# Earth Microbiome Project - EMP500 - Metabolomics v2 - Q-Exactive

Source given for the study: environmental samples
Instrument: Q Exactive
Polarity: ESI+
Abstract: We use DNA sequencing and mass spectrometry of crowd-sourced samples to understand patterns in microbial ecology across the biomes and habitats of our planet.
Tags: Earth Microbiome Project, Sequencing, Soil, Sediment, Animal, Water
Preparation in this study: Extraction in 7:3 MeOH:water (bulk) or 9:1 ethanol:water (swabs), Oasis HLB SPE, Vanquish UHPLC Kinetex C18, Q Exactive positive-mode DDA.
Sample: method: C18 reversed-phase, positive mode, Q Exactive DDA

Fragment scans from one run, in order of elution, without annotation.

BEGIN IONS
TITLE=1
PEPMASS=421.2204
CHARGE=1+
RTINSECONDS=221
73.0894 41
74.9223 37
75.9470 34
89.0596 50
108.9533 36
165.0912 118
166.0946 135
421.2196 999
END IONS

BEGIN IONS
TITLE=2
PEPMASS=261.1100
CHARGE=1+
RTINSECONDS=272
57.0337 39
81.0697 53
91.0540 70
95.0855 67
105.0695 53
105.9632 46
119.0851 63
135.0122 53
159.0808 65
160.8635 67
187.1689 53
261.1083 999
END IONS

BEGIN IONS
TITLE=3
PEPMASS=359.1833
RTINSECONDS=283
95.0848 43
117.0694 60
235.0953 224
236.9968 46
359.1824 999
END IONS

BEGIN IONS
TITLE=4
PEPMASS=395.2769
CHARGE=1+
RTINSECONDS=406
57.0704 81
57.9951 44
67.0545 64
69.0703 98
81.0700 80
82.9522 45
83.0855 91
95.0857 146
105.0704 78
109.1011 128
123.1175 92
131.0859 67
135.1168 58
154.0955 54
224.9724 55
297.2547 60
322.3330 55
395.2740 999
END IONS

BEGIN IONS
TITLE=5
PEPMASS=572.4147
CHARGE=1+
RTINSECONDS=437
55.0183 118
57.0701 77
58.0655 125
71.0495 96
100.1120 186
144.1014 134
201.9103 65
272.9413 69
572.4144 999
END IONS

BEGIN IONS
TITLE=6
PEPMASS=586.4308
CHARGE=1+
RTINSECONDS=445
58.0656 157
67.0545 94
100.1121 202
111.8704 64
144.1016 105
216.2492 57
243.8831 68
307.7210 58
348.2036 122
499.6903 66
586.4321 999
END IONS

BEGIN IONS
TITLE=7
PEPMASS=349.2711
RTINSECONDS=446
55.0546 52
69.0701 88
81.0701 166
83.0854 92
84.0121 48
95.0856 188
97.1018 80
107.0857 108
109.1009 192
113.0235 63
117.9970 55
121.1007 79
123.1169 120
135.1165 104
137.1321 70
349.2726 999
END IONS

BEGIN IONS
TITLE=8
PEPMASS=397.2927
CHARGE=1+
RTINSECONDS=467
55.0548 49
57.0337 46
57.0704 39
69.0702 111
75.8901 40
81.0701 73
95.0855 73
97.1013 68
99.0811 47
109.1011 69
115.8614 38
119.0856 55
121.1016 54
136.8430 38
149.1327 56
361.3091 110
397.2932 999
END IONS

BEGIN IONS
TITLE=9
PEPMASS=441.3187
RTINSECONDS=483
57.0702 43
62.8895 41
62.9820 54
69.0702 56
71.0860 62
83.0493 104
85.1013 48
95.0856 94
101.0600 59
109.1010 62
111.0442 80
129.0545 135
150.8343 52
201.9484 43
342.1947 59
373.2686 78
419.1704 55
441.3185 999
END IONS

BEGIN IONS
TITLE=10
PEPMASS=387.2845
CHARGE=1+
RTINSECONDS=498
62.9821 773
93.1237 58
104.9923 125
387.2874 999
END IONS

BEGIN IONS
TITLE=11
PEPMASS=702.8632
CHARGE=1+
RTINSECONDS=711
90.9767 380
158.9641 486
226.9514 999
294.9388 49
362.9265 116
668.5980 22
END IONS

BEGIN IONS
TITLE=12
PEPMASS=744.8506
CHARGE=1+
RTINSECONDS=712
64.9778 513
90.9767 49
121.8608 30
158.9645 62
200.9521 999
226.9516 51
253.2844 33
336.9280 280
428.2899 33
610.6624 31
END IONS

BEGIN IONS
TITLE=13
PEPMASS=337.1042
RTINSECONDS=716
57.0101 53
64.9777 999
99.8645 64
200.9523 99
218.8689 103
315.0117 74
337.1053 899
END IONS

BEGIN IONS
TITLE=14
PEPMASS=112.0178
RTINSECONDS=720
70.9421 999
88.0043 30
88.9524 696
89.0020 467
98.0073 226
106.9629 196
END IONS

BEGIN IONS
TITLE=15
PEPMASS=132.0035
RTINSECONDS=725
62.9295 493
72.9374 999
73.0287 43
88.0043 428
89.0020 151
90.9033 342
90.9477 725
97.0094 209
98.0072 76
99.0033 279
100.0243 47
103.9557 29
108.9138 53
108.9583 181
113.9637 670
115.9639 84
117.9594 28
121.9662 348
122.0192 576
126.9245 23
END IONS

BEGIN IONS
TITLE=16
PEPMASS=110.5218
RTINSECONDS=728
69.9337 22
72.9374 36
77.9990 151
87.0041 999
88.0042 148
90.9477 43
96.0093 74
97.0096 64
108.9582 24
END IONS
